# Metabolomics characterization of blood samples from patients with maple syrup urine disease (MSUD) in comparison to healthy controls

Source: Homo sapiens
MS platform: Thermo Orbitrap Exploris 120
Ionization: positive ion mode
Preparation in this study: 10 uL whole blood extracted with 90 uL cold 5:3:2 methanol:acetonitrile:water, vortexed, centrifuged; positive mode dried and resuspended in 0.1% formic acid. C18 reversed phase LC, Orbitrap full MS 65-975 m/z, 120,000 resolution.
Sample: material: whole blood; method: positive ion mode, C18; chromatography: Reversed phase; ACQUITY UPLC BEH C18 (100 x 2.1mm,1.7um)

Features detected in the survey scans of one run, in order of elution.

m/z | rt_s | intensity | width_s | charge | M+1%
651.427 | 415 | 1.2e6 | 24 | - | -
203.127 | 415 | 1.4e7 | 4 | 1 | 22
95.086 | 415 | 8.6e6 | 6 | 1 | 9
507.317 | 415 | 8.2e6 | 3 | 1 | 30
91.055 | 415 | 7.9e6 | 4 | - | -
97.065 | 415 | 6.4e6 | 4 | - | -
157.122 | 415 | 5.9e6 | 4 | - | -
149.096 | 415 | 4.7e6 | 4 | - | -
93.070 | 415 | 4.7e6 | 4 | - | -
550.310 | 415 | 2.9e6 | 4 | - | -
287.221 | 415 | 2.3e6 | 3 | - | -
472.435 | 415 | 2.2e6 | 7 | - | -
79.055 | 415 | 2.2e6 | 4 | - | -
112.340 | 415 | 1.9e6 | 6 | - | -
458.419 | 415 | 1.9e6 | 7 | - | -
95.049 | 415 | 1.5e6 | 4 | - | -
101.060 | 415 | 1.4e6 | 4 | - | -
517.348 | 415 | 1.2e6 | 6 | - | -
249.157 | 415 | 1.1e6 | 9 | - | -
528.497 | 416 | 1.4e7 | 4 | 1 | 36
703.573 | 416 | 1.3e7 | 8 | - | -
528.461 | 416 | 1.2e7 | 7 | 1 | 44
118.065 | 416 | 6.8e6 | 5 | - | -
551.318 | 416 | 5.6e6 | 37 | 1 | 35
523.291 | 416 | 5.0e6 | 3 | 1 | 31
167.106 | 416 | 4.9e6 | 3 | - | -
534.336 | 416 | 3.8e6 | 3 | - | -
437.233 | 416 | 3.3e6 | 42 | - | -
131.085 | 416 | 3.1e6 | 4 | - | -
433.385 | 416 | 3.1e6 | 3 | - | -
112.338 | 416 | 2.6e6 | 4 | - | -
357.299 | 416 | 2.6e6 | 5 | - | -
97.101 | 416 | 2.0e6 | 4 | - | -
708.647 | 416 | 1.8e6 | 3 | - | -
840.511 | 416 | 1.4e6 | 8 | - | -
453.208 | 416 | 1.2e6 | 21 | - | -
172.133 | 416 | 9.7e5 | 10 | - | -
432.279 | 416 | 7.7e5 | 10 | - | -
725.555 | 416 | 1.1e7 | 8 | 1 | 44
241.114 | 416 | 4.4e6 | 47 | - | -
253.240 | 416 | 3.6e6 | 22 | - | -
83.050 | 416 | 3.0e6 | 5 | - | -
144.174 | 416 | 2.5e6 | 48 | - | -
329.166 | 416 | 2.4e6 | 53 | - | -
362.240 | 416 | 1.6e6 | 5 | - | -
275.277 | 416 | 1.4e6 | 11 | - | -
222.567 | 416 | 1.0e6 | 4 | - | -
586.456 | 416 | 9.1e5 | 9 | - | -
289.292 | 416 | 8.7e5 | 7 | - | -
80.169 | 416 | 8.2e5 | 5 | - | -
780.550 | 417 | 1.2e7 | 9 | 1 | 48
394.346 | 417 | 1.0e7 | 3 | 1 | 29
304.299 | 417 | 5.8e6 | 9 | 1 | 27
741.529 | 417 | 5.6e6 | 10 | 1 | 45
494.280 | 417 | 4.9e6 | 49 | - | -
117.147 | 417 | 4.3e6 | 38 | - | -
426.139 | 417 | 2.3e6 | 19 | - | -
240.227 | 417 | 2.1e6 | 7 | - | -
266.243 | 417 | 1.9e6 | 3 | - | -
299.175 | 417 | 1.7e6 | 29 | - | -
865.527 | 417 | 1.4e6 | 9 | - | -
854.482 | 417 | 1.2e6 | 10 | - | -
422.269 | 417 | 1.1e6 | 27 | - | -
796.524 | 417 | 8.2e6 | 9 | - | -
704.577 | 417 | 5.4e6 | 10 | 1 | 38
84.096 | 417 | 1.5e6 | 6 | - | -
398.240 | 417 | 1.0e6 | 8 | - | -
302.305 | 418 | 2.2e6 | 14 | - | -
223.130 | 418 | 9.6e5 | 8 | - | -
537.350 | 418 | 2.1e6 | 42 | - | -
84.067 | 418 | 1.8e6 | 5 | - | -
838.507 | 418 | 1.6e6 | 12 | - | -
298.206 | 418 | 9.1e5 | 2 | - | -
798.528 | 419 | 2.1e6 | 8 | - | -
517.369 | 419 | 2.0e6 | 14 | - | -
400.341 | 419 | 2.1e6 | 5 | - | -
98.984 | 419 | 1.2e6 | 12 | - | -
242.117 | 419 | 1.1e6 | 8 | - | -
475.324 | 419 | 9.5e5 | 8 | - | -
399.177 | 419 | 8.9e5 | 11 | - | -
383.203 | 420 | 4.3e6 | 8 | - | -
332.330 | 420 | 3.3e6 | 10 | - | -
425.214 | 420 | 2.4e6 | 12 | - | -
184.073 | 420 | 1.9e6 | 9 | - | -
281.164 | 420 | 1.6e6 | 7 | - | -
500.362 | 420 | 1.6e6 | 37 | - | -
812.493 | 420 | 1.5e6 | 10 | 1 | 66
316.320 | 420 | 1.2e6 | 9 | - | -
502.315 | 420 | 1.2e6 | 8 | - | -
334.214 | 420 | 1.2e6 | 16 | - | -
346.331 | 420 | 9.6e5 | 3 | - | -
808.578 | 420 | 8.7e5 | 4 | - | -
732.552 | 420 | 1.5e7 | 11 | 1 | 50
755.538 | 420 | 6.2e6 | 8 | - | -
797.527 | 420 | 4.2e6 | 11 | - | -
403.360 | 420 | 3.9e6 | 12 | - | -
233.131 | 420 | 2.9e6 | 30 | - | -
282.260 | 420 | 2.2e6 | 25 | - | -
282.264 | 420 | 1.3e6 | 3 | - | -
409.270 | 420 | 1.3e6 | 30 | - | -
